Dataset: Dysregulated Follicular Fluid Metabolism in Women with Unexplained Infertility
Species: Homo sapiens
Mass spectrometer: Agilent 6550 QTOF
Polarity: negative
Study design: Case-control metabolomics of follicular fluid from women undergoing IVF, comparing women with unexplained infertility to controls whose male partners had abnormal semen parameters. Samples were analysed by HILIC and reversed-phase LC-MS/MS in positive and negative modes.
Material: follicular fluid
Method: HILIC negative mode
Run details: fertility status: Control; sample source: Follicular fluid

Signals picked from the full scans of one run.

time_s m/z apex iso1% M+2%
920 215.0310 4.6e3 - -
920 365.2654 2.4e3 31 -
920 128.0097 2.1e3 - -
920 239.0898 2.1e3 - -
920 274.0464 2.0e3 - -
920 129.0175 1.6e3 - -
920 268.9000 1.3e3 - -
920 370.1747 1.3e3 - -
920 391.2854 1.3e3 - -
920 165.0189 1.2e3 - -
920 306.0725 1.2e3 - -
920 395.2727 1.2e3 - -
922 215.0542 4.1e3 - -
922 252.9222 2.6e3 - -
922 151.0132 2.1e3 - -
922 297.1504 1.9e3 - -
922 453.0733 1.6e3 - -
922 369.0066 1.3e3 - -
925 325.0159 5.7e3 - -
925 511.2882 4.1e3 33 -
925 294.8793 2.0e3 - -
925 163.0050 1.8e3 - -
925 314.8836 1.4e3 - -
925 311.2219 1.2e3 - -
928 152.0011 1.1e4 - -
928 291.0279 4.9e3 - -
928 175.9457 3.0e3 - -
928 253.0147 2.7e3 30 -
928 327.0132 2.5e3 20 -
928 250.0383 1.7e3 - -
928 465.3554 1.4e3 41 -
928 296.8703 1.3e3 - -
931 174.9460 5.3e4 - -
931 369.1690 4.7e3 - -
931 344.9970 2.2e3 - -
932 309.1721 4.5e3 22 104
932 253.0158 2.8e3 29 -
932 135.8934 2.5e3 - -
932 135.0177 1.6e3 - -
932 643.2399 1.4e3 - -
935 353.1984 1.9e3 - -
938 274.0498 2.2e3 - -
941 103.0024 2.8e3 - -
941 235.9142 2.0e3 - -
941 463.3408 1.5e3 - -
942 233.9225 2.8e3 - -
942 116.9267 2.0e3 - -
942 147.0284 1.8e3 - -
942 314.9656 1.8e3 - -
946 193.0335 4.9e3 - -
946 288.9067 2.8e3 17 -
946 214.9125 2.0e3 - -
946 170.9887 1.4e3 - -
950 345.0864 3.7e3 - -
950 176.0112 1.2e3 - -
950 125.0217 1.1e3 - -
953 232.9228 1.8e4 - -
953 209.9325 1.9e3 - -
953 257.8179 1.3e3 - -
953 416.1241 1.2e3 - -
953 276.0472 1.2e3 - -
955 208.9331 1.4e4 - -
955 292.8875 2.2e3 - -
955 177.0181 1.9e3 - -
955 353.0697 1.6e3 - -
955 325.1828 1.5e3 - -
955 196.8960 1.2e3 - -
955 176.0445 1.1e3 - -
957 234.9135 1.6e4 - -
957 154.9432 9.2e3 - -
957 136.8898 6.4e3 - -
957 286.9104 4.3e3 - -
957 398.2059 2.7e3 - -
957 418.0736 1.8e3 - -
957 113.0227 1.6e3 - -
957 347.0859 1.2e3 - -
960 210.9300 8.5e3 11 19
960 172.9565 6.6e3 - -
960 211.0005 1.5e3 - -
964 194.9050 2.7e3 - -
964 163.0015 1.7e3 - -
964 146.9869 1.2e3 - -
966 397.2034 1.0e4 - -
966 305.0395 1.6e3 - -
966 158.9872 1.3e3 - -
969 417.0704 6.4e3 - -
969 303.0484 4.5e3 18 -
969 365.0462 1.5e3 - -
972 373.0809 3.1e3 26 -
972 190.9967 1.2e3 - -
975 343.0675 1.3e4 18 -
975 111.0071 5.7e3 11 -
975 419.0554 1.7e3 - -
975 169.8331 1.5e3 - -
975 399.2106 1.5e3 - -
978 124.9907 4.3e5 3 4
978 106.9795 1.1e4 - -
978 457.1621 2.8e3 26 -
978 357.0822 2.2e3 - -
978 115.9192 2.2e3 - -
